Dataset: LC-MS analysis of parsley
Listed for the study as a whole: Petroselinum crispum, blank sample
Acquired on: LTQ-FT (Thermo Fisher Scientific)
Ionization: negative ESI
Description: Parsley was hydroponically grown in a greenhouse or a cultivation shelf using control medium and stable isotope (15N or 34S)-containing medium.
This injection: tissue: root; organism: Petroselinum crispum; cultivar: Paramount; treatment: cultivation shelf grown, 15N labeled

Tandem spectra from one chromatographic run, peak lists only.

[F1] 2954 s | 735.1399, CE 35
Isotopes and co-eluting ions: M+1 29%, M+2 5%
647.1316/10
648.1622/12
649.3087/100
692.0208/2
693.1038/5
719.2230/3

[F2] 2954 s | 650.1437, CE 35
473.2737/2
548.2828/3
588.2369/10
589.1901/34
590.3286/100
606.0130/4
607.3298/16
608.2841/56

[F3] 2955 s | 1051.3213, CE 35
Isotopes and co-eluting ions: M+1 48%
309.1013/32
310.2663/5
506.2939/6
546.1770/6
723.5282/10
724.5054/10
741.0801/48
742.1917/100
743.2443/11
859.1915/5
876.4323/14
877.4679/7
878.3411/7
922.1980/13
923.3534/7
1016.5148/7
1034.4821/31
1035.4932/5

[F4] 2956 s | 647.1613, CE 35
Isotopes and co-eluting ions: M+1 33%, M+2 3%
587.2664/100
605.2430/45

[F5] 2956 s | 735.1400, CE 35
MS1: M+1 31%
647.3694/8
649.2523/100
651.3718/4
692.8190/4
693.4578/3
718.5932/4
719.5030/2

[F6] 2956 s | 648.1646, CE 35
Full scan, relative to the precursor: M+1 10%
587.3005/74
588.2436/100
605.2856/36
606.2538/50

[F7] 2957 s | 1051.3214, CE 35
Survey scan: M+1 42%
309.1637/47
310.6932/35
506.3478/76
507.5150/28
565.0133/28
603.4898/21
651.4020/24
724.8087/41
741.3846/78
742.3456/68
743.1803/100
758.4049/23
875.9795/21
877.3567/61
923.4232/51
1017.2542/57
1034.5320/21
1035.3345/50

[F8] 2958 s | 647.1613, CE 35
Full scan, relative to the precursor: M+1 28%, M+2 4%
587.2885/100
605.2292/43

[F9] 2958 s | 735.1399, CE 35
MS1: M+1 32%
647.2150/11
648.2255/7
649.1984/100
692.9269/3
719.2709/3

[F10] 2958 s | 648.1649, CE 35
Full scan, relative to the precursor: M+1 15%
587.2879/85
588.2719/100
605.2648/45
606.2465/54

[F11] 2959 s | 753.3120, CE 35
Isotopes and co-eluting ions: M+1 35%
509.3288/4
539.2993/4
557.2844/6
563.3243/6
593.3448/4
611.3386/18
631.3453/5
657.4607/7
687.3416/34
699.3209/5
705.2829/45
717.3443/47
735.2724/100

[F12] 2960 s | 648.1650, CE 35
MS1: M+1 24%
587.2590/100
588.3316/84
605.2319/51
606.2503/39

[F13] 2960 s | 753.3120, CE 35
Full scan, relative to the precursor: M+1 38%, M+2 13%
509.4010/3
539.3085/4
557.3521/5
563.4005/5
593.2264/5
611.3423/19
631.2723/4
657.4048/7
687.3599/37
699.4944/7
705.3196/47
717.3283/56
735.2662/100

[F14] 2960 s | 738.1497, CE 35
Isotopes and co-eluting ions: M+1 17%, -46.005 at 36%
239.1567/7
309.0081/3
537.4764/4
542.3893/4
560.1462/3
563.2422/6
642.6003/4
648.2940/29
649.4908/37
650.3365/100
652.3339/6
676.2448/4
690.2475/5
693.6105/7
694.3433/19
706.1491/4
719.7963/15
720.5201/4

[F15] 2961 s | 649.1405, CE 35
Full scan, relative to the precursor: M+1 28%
312.8392/10
338.6654/22
415.4071/12
425.3643/10
441.1313/28
501.4162/10
505.3107/20
555.4977/12
562.5907/11
573.0804/12
589.2520/13
590.3507/100
591.2985/47
607.3498/12
608.4189/44
609.5231/48
619.2460/10
633.3544/72

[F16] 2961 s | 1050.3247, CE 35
307.9336/26
417.2798/34
468.1759/13
566.0640/17
684.3167/77
742.7143/18
855.0271/15
863.5990/26
873.5448/17
874.4100/57
884.4141/66
888.8750/44
928.2549/27
964.4076/16
987.5681/15
999.2656/12
1006.6562/17
1032.2983/100

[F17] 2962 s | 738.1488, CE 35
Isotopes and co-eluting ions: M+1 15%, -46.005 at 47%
309.2047/2
327.2650/2
473.1520/2
532.3984/2
542.2926/2
561.2820/6
562.5865/2
565.5746/4
637.3322/2
648.4377/17
649.5761/16
650.3643/100
693.5590/3
694.2621/11
708.4647/2
719.3675/4

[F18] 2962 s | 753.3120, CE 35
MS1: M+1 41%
509.2984/5
539.3796/3
557.2556/5
563.3313/3
593.3482/5
611.2262/17
631.2820/5
657.3262/7
687.3244/35
699.3695/6
705.3057/48
717.3724/47
735.2816/100

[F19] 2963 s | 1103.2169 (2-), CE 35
661.4812/19
666.4673/11
747.5392/22
750.2249/22
778.5477/17
789.4816/26
794.2298/100
796.3367/17
879.2769/23
893.1926/16
941.5477/46
1049.7537/39
1054.5710/59
1055.3655/12
1059.5344/16
1061.5183/42
1073.1799/30
1081.6591/13

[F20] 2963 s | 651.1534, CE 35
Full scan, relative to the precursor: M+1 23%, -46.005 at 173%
196.9003/6
475.0841/6
518.4656/8
519.6254/6
533.4799/5
553.6782/6
567.3567/10
575.6393/7
588.2352/8
589.1060/8
590.2702/100
591.2036/53
606.7592/12
607.4575/22
608.3610/48
609.2947/30
615.5438/9
633.4130/21

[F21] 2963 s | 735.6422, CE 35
647.2421/100
690.7728/2

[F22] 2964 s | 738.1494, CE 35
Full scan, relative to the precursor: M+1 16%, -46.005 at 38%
326.9464/4
542.3357/9
590.3199/4
647.2870/2
648.2152/16
649.2420/16
650.3367/100
652.2777/4
657.8925/3
667.7301/2
689.2927/4
693.5722/5
694.3766/9

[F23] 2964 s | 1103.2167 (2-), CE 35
537.3235/41
566.3855/45
687.1660/51
709.2913/58
745.5099/45
746.3091/62
792.0111/67
862.3623/65
903.7762/83
927.7598/37
940.3652/47
1015.4036/53
1025.5342/64
1038.3745/67
1041.3070/100
1059.5273/55
1072.5242/77
1084.4176/98

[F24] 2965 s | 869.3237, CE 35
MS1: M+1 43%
311.1340/100
361.3137/23
415.2173/9
507.3031/5
509.3270/59
521.2953/11
539.2683/26
557.2553/79
659.4072/3
673.4199/6
689.4739/4
707.3784/25
727.4627/6
805.1588/3
806.2581/4
821.4944/16
850.7225/3
851.4659/13

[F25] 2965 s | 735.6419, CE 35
647.2036/100

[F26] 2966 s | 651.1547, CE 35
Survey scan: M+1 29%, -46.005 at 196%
312.0010/5
439.3879/5
455.6552/4
474.2640/14
487.4504/4
504.4080/4
519.5169/5
537.4637/7
549.2457/8
589.3619/9
590.2723/100
591.3585/66
607.3896/24
608.2796/31
609.1599/52
609.8185/7
630.2286/11
633.3847/21

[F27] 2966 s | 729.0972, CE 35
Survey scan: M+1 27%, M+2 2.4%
415.2143/5
605.3251/3
643.2714/37
685.2438/100
711.2299/3

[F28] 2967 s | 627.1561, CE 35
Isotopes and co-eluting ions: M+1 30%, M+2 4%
399.2763/13
417.2042/100
457.1064/5
563.3741/2
609.3171/6

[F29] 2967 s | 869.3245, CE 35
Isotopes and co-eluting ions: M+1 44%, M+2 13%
311.1159/100
347.1272/4
361.2970/24
415.3210/14
507.3086/8
509.3575/65
521.2903/13
539.2866/31
557.2545/86
659.3853/4
673.3828/5
689.4413/5
707.3080/23
727.3127/6
805.1365/7
821.3183/15
850.8550/7
851.5372/13

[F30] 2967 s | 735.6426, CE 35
647.1733/100
690.8043/2

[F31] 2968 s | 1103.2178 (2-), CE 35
353.1532/49
545.3553/30
636.4895/36
650.5519/33
663.1102/29
735.4695/56
795.0101/37
814.9788/57
850.1914/42
923.5829/89
941.5217/100
954.4547/47
980.4684/31
1043.5529/37
1058.4962/81
1059.4036/45
1084.4312/30
1085.3064/33

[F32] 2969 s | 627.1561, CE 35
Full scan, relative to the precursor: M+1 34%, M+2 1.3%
399.2440/12
417.1664/100
457.3652/5
583.2592/6
609.2584/9

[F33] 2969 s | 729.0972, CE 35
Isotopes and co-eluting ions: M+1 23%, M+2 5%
415.1849/6
605.3380/3
643.2004/38
685.1760/100
711.2599/2

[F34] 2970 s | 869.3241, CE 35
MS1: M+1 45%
311.1023/100
315.1581/4
329.3133/4
361.1945/24
415.3255/13
507.2266/8
509.3632/66
521.3356/8
539.3134/37
557.2018/79
673.3510/7
689.2018/5
707.3925/23
727.2442/6
805.1845/8
806.2542/8
821.3677/21
851.2610/15

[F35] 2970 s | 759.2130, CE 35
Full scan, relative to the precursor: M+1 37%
269.1514/5
545.3190/100
563.3184/32
673.1671/35
685.2504/3
697.2972/11
715.2678/89
729.2321/10
740.6729/7
741.2770/38

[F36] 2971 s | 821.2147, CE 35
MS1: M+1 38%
777.2291/100

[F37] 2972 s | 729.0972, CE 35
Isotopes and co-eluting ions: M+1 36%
415.2828/5
459.1240/2
605.3361/4
643.2748/36
685.1417/100
711.0401/4

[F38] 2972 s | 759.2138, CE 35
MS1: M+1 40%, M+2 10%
269.1325/6
415.1791/2
489.2011/3
545.3281/99
563.2303/30
673.2330/56
685.3115/2
697.2886/9
715.2208/100
729.1308/11
741.2342/38

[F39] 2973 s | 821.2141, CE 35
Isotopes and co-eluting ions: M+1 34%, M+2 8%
777.2622/100

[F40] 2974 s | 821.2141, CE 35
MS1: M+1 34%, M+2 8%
777.2463/100
778.2948/9

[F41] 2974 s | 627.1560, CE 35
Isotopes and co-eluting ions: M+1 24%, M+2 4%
399.2278/10
417.1895/100
418.2249/16
439.0735/2
457.3594/7
536.4231/3
583.2225/65
584.1649/15
609.2354/17

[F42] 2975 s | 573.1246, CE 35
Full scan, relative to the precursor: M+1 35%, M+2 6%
184.8883/51
193.0907/3
233.1292/3
342.8966/3
357.1835/4
368.8635/4
373.1716/6
383.3128/3
387.1874/100
396.3539/4
397.3421/6
399.2753/3
487.2390/8
493.1633/3
529.4162/18
553.9364/8
555.3365/7
564.3026/3

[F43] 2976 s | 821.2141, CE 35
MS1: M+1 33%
777.2390/100

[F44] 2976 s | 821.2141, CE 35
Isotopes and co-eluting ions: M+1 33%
777.2934/100
778.2790/12

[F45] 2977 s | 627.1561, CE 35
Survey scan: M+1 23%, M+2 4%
285.2364/2
311.1697/3
399.0242/8
417.1713/96
418.1100/19
457.2634/3
463.4410/2
472.9194/5
554.0789/4
564.3530/3
565.2915/4
583.2370/100
584.3571/71
609.3232/18
610.4112/10
618.3914/2

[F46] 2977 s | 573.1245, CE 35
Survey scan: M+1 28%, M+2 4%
185.0717/71
193.1519/8
216.8125/3
262.9955/5
373.3923/4
387.1694/100
393.2265/6
395.8066/9
473.0587/4
487.2332/3
493.8857/4
509.2225/5
528.2444/7
529.3021/7
535.9477/5
543.2949/3
554.3652/12
555.2877/11

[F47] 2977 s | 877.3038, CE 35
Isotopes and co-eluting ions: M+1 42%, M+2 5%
257.1690/16
275.1325/32
291.1765/14
308.2953/16
309.1252/100
565.2288/9
566.7712/55
567.4730/59
569.5448/6
600.5535/20
601.3114/77
729.3188/6
746.3989/30
747.4272/91
832.3967/12
833.3675/11
858.4217/32
859.3919/65

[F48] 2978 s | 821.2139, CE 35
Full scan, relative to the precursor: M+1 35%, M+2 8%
777.3010/100
778.3036/3

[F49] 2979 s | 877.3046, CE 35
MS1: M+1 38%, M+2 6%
257.2260/11
274.1801/6
275.0593/25
291.0714/17
308.1311/17
309.1141/90
549.2983/6
565.5150/5
567.1892/100
600.3343/14
601.2780/56
729.3495/6
746.4936/24
747.3564/67
832.3717/7
833.3652/17
858.4797/26
859.3862/53

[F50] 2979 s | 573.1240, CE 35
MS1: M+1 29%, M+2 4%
184.9964/83
193.0428/4
233.1236/4
357.0609/3
369.3314/6
373.3678/8
387.2338/100
396.3772/4
399.1410/2
441.3209/3
443.4765/2
487.1544/9
513.3300/4
527.6564/2
529.2287/10
554.4073/10
555.4276/6

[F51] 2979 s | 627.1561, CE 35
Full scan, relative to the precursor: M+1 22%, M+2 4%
240.9777/5
315.3022/3
399.1575/6
417.2248/100
418.2878/23
421.3932/2
437.8259/3
457.1357/5
458.4074/3
516.2975/5
535.3306/5
563.4632/5
564.4590/6
583.1829/86
584.2779/45
596.7544/2
609.3153/15
610.3431/5

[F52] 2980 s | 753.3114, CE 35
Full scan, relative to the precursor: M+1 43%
509.4161/8
510.3488/8
540.2851/8
557.2950/9
558.3994/11
564.4305/5
611.2681/9
612.2687/14
658.4850/8
687.3924/11
688.4719/37
700.3742/5
705.4124/35
706.3029/71
717.4271/9
718.4289/35
735.3693/33
736.3491/100

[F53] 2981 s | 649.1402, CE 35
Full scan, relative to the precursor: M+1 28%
473.3621/15
486.9926/2
528.2744/2
547.3542/3
564.0781/2
587.4623/17
588.2854/91
589.3599/87
602.5170/3
604.5500/6
605.2560/25
606.2999/95
607.2401/100
619.5133/4
620.4679/8
621.5062/3
630.2247/5
631.2858/5

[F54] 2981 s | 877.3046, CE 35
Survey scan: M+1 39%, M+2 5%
257.0816/18
274.2095/8
275.1443/27
291.2984/12
308.3690/23
309.2256/89
341.3370/6
549.3521/8
566.0417/23
567.1935/100
600.2546/8
601.2256/53
729.3901/15
746.2560/20
747.3398/84
833.3483/9
858.4683/32
859.2825/68

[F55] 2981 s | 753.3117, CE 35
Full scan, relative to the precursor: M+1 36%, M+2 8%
509.3422/9
510.3780/9
539.2670/9
540.3909/5
557.2462/15
558.2769/8
611.2706/15
612.2818/11
657.4350/6
658.4941/6
687.3538/25
688.3795/23
705.3194/73
706.2948/57
717.3398/29
718.4145/28
735.3176/100
736.2744/79

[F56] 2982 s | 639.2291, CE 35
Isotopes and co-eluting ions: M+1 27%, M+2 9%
225.1473/7
413.1611/100
431.2344/11
463.2750/3
501.2156/11
621.2602/2

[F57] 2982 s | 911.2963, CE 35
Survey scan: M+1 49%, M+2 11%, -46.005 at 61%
306.2755/53
403.0551/73
474.8605/31
601.2675/50
633.6750/57
667.4936/29
703.2978/44
714.1594/27
737.3470/30
746.4797/45
749.7668/34
757.1393/74
791.3789/40
821.8260/57
863.5214/100
868.2307/43
875.1027/99
892.3389/68

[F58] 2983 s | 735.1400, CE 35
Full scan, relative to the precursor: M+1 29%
647.1800/100
691.0947/3

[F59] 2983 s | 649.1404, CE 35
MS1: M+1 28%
269.2403/3
473.5035/4
517.4899/3
547.4324/3
588.0864/80
589.2424/87
604.6319/3
605.3271/25
606.2507/63
607.3073/100
620.5646/7
630.4205/4

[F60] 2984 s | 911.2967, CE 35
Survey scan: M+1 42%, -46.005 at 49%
325.1707/54
399.1823/41
406.4590/43
428.9742/32
563.2593/66
635.6330/27
715.1646/33
748.6625/41
749.3951/43
831.5535/38
842.8742/100
863.3815/34
867.5869/52
875.2379/34
883.2210/41
890.5624/50
892.5787/90
893.4981/36
